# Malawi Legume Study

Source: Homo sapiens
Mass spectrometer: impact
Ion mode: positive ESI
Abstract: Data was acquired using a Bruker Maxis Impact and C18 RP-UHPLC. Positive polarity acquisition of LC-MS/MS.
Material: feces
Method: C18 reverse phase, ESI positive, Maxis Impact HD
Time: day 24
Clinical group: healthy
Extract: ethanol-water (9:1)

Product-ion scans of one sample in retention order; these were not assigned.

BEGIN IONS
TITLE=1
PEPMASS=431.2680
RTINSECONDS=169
84.045 9
139.044 9
159.008 11
162.092 10
171.152 9
175.038 10
180.111 11
234.975 8
235.146 8
268.913 10
288.168 10
305.128 12
307.196 17
312.093 9
357.929 10
369.194 10
412.039 9
413.197 8
420.135 10
428.191 10
429.180 13
431.267 100
END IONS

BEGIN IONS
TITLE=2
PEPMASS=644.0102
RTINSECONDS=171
163.040 4
246.987 3
254.046 3
281.184 3
335.936 4
355.229 4
365.139 3
389.852 3
434.867 4
449.257 3
549.114 4
551.160 3
582.040 3
597.139 3
602.016 12
606.309 4
636.679 3
641.009 16
641.070 3
641.318 4
641.508 12
644.016 100
END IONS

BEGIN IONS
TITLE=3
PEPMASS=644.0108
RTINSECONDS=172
149.056 4
178.015 5
205.002 5
265.939 4
375.053 5
382.076 5
418.159 6
419.033 4
441.040 6
502.055 6
518.218 4
523.001 4
527.749 5
602.031 17
618.651 5
622.016 6
630.259 4
632.864 4
641.000 15
641.529 5
641.834 5
644.011 100
END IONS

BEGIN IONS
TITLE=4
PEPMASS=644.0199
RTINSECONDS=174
141.018 13
163.055 16
221.032 16
272.061 13
287.003 15
309.952 15
318.967 15
337.201 12
350.088 15
357.383 13
386.171 12
409.242 13
490.008 17
509.112 16
592.146 15
599.272 16
599.958 14
602.019 34
619.950 13
622.026 19
640.192 16
641.003 100
END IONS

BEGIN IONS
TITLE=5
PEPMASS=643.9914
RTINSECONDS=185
231.017 15
231.171 13
288.933 13
292.052 14
297.092 20
308.142 15
374.104 15
374.242 15
397.989 14
453.176 13
477.916 14
499.239 15
537.955 18
578.960 16
599.262 37
602.021 52
603.032 24
622.029 18
640.920 17
640.999 100
641.503 24
642.000 16
END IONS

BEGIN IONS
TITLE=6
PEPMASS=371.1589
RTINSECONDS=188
163.036 6
177.060 7
179.012 10
179.154 9
233.142 6
243.938 7
254.930 13
265.940 8
268.923 7
287.950 7
306.166 9
331.955 18
339.003 7
340.219 8
341.019 7
348.007 6
348.719 9
348.941 7
353.158 7
354.951 8
369.355 6
371.162 100
END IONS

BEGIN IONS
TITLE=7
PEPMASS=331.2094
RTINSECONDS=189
97.991 2
105.032 3
107.083 2
116.065 2
148.864 3
149.026 2
149.060 35
163.039 2
169.016 2
175.222 2
182.125 3
220.028 2
251.160 2
264.154 3
265.057 2
286.201 2
304.016 2
307.067 2
326.082 2
329.196 13
329.658 2
331.211 100
END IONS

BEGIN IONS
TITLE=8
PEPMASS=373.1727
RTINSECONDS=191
86.092 52
124.078 42
140.992 33
163.074 33
198.960 37
204.059 34
209.109 37
224.985 33
247.086 35
247.931 59
248.125 40
255.037 41
274.940 33
280.169 33
286.878 34
290.010 35
297.178 37
348.708 41
349.013 96
358.002 57
371.181 65
373.174 100
END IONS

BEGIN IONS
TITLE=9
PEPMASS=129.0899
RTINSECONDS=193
82.061 8
83.086 10
91.054 4
104.966 5
111.072 5
120.021 4
129.090 100
END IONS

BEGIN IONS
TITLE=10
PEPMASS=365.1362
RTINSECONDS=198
84.077 7
111.080 6
120.083 14
125.081 8
172.952 11
189.005 7
189.112 11
203.061 6
218.857 9
221.053 7
221.073 11
245.043 10
257.043 11
303.158 8
310.125 7
319.143 8
328.114 9
329.211 7
330.020 8
335.052 7
357.235 7
365.138 100
END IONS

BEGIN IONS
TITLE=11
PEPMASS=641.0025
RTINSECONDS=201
149.026 23
149.198 25
196.158 18
212.917 22
284.058 19
286.940 18
297.064 18
300.154 16
330.080 20
361.123 22
418.165 16
457.116 23
461.536 17
489.334 19
497.298 27
505.684 27
551.910 27
595.176 17
602.022 57
637.364 20
639.324 22
641.004 100
END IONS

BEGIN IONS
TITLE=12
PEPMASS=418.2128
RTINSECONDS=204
120.075 10
125.057 7
132.965 8
233.105 10
234.116 7
235.126 10
243.939 8
249.137 9
268.960 7
280.122 8
293.131 15
294.139 100
295.045 10
295.141 26
316.157 7
334.188 9
338.985 7
369.140 7
385.173 8
398.973 7
401.169 12
418.215 68
END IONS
